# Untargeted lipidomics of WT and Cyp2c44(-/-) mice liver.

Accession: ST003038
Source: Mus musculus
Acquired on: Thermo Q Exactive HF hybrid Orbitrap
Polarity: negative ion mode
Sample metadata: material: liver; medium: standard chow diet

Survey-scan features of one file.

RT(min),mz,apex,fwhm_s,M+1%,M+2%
7.26,369.3381,5.1e5,13,-,-
7.26,587.4462,4.0e5,8,-,-
7.26,604.4259,2.7e5,7,-,-
7.26,614.4654,2.4e5,7,-,-
7.28,788.5102,1.3e6,4,-,-
7.28,574.4148,6.7e5,9,34,-
7.28,469.3161,1.3e5,6,-,-
7.30,917.5411,1.0e6,10,46,21
7.30,872.5679,1.5e5,5,-,-
7.32,864.5423,8.9e5,5,54,-
7.32,906.6088,3.0e5,6,44,-
7.32,908.5678,3.0e5,7,57,-
7.32,581.5155,2.6e5,17,41,-
7.32,681.4952,2.4e5,7,48,-
7.32,878.5777,1.9e5,8,-,-
7.32,563.4684,1.6e5,17,-,-
7.32,912.6000,1.4e5,7,-,-
7.34,948.6192,1.3e6,5,58,-
7.34,846.5508,5.0e5,6,50,-
7.34,451.4163,4.7e5,14,34,-
7.34,610.4097,3.7e5,5,-,-
7.34,608.4310,3.7e5,4,-,-
7.34,464.3515,2.9e5,9,-,-
7.34,932.6249,2.1e5,5,-,-
7.34,697.4180,1.4e5,9,-,-
7.34,453.4325,1.4e5,13,-,-
7.34,510.4255,1.1e5,13,-,-
7.34,942.5726,1.1e5,5,-,-
7.36,582.4144,9.7e5,5,35,-
7.36,327.2912,6.1e5,4,-,-
7.36,353.3068,5.3e5,5,-,-
7.36,579.3608,4.4e5,7,-,-
7.36,369.1746,4.2e5,8,-,-
7.36,890.5565,3.4e5,7,-,-
7.36,606.3801,3.0e5,6,-,-
7.36,861.5155,2.0e5,6,-,-
7.36,561.3798,1.9e5,5,-,-
7.38,795.5022,1.1e6,7,-,-
7.38,533.4580,7.9e5,5,39,-
7.38,269.2487,3.0e5,7,-,-
7.38,617.4421,2.4e5,5,-,-
7.38,631.4222,1.5e5,12,-,-
7.38,518.3610,1.4e5,5,-,-
7.38,666.4665,1.0e5,7,-,-
7.40,933.4906,1.2e6,6,66,-
7.40,216.3766,1.1e6,6,16,-
7.40,492.3464,9.6e5,6,-,-
7.40,965.4289,9.5e5,5,67,27
7.40,481.4266,9.1e5,6,30,-
7.40,216.3833,7.5e5,5,-,-
7.40,216.6273,6.1e5,6,-,-
7.40,627.4048,5.8e5,5,-,-
7.40,601.3889,5.2e5,6,-,-
7.40,563.5044,4.5e5,9,-,-
7.40,216.6340,4.0e5,5,-,-
7.40,949.4647,1.6e5,5,-,-
7.40,696.5500,1.1e5,13,-,-
7.42,776.4882,9.8e5,6,51,-
7.42,618.4409,9.3e5,5,38,-
7.42,565.4839,8.3e5,9,-,-
7.42,437.4004,2.8e5,6,-,-
7.42,554.3613,2.6e5,6,-,-
7.42,333.2807,1.7e5,8,-,-
7.42,663.4479,1.1e5,7,-,-
7.44,840.5413,9.4e5,5,44,-
7.44,539.4688,9.4e5,8,35,-
7.44,602.4457,8.6e5,9,38,-
7.44,802.5018,7.2e5,8,50,-
7.44,443.2479,6.8e5,3,-,-
7.44,746.4993,5.5e5,7,-,-
7.44,489.2535,4.5e5,3,-,-
7.44,465.3406,4.3e5,6,-,-
7.44,295.2648,2.8e5,5,-,-
7.44,839.5287,1.4e5,12,-,-
7.46,852.4835,6.3e5,3,63,-
7.46,884.5656,5.9e5,13,54,-
7.46,641.4206,4.6e5,5,41,-
7.46,772.5137,4.2e5,14,42,-
7.46,520.3780,3.6e5,5,-,-
7.46,790.5270,1.1e5,8,-,-
7.46,200.1196,1.0e5,22,-,-
7.48,493.3359,8.3e5,5,30,-
7.48,463.4165,4.4e5,6,33,-
7.48,586.4695,2.3e5,5,-,-
7.48,738.4725,2.0e5,6,-,-
7.48,653.4228,1.9e5,5,-,-
7.48,848.5092,1.8e5,5,-,-
7.50,936.6196,6.3e5,6,50,-
7.50,355.2862,4.5e5,5,-,-
7.50,925.5195,4.2e5,8,51,-
7.50,806.5287,3.3e5,15,-,-
7.50,768.4900,3.1e5,5,-,-
7.50,771.5026,3.0e5,5,-,-
7.50,547.4740,2.6e5,7,-,-
7.50,221.1186,1.2e5,30,-,-
7.52,883.5544,6.2e5,9,-,-
7.52,830.5207,5.6e5,7,48,23
7.52,962.6349,4.6e5,6,59,-
7.52,774.5299,2.9e5,11,44,-
7.52,935.5052,2.7e5,6,-,-
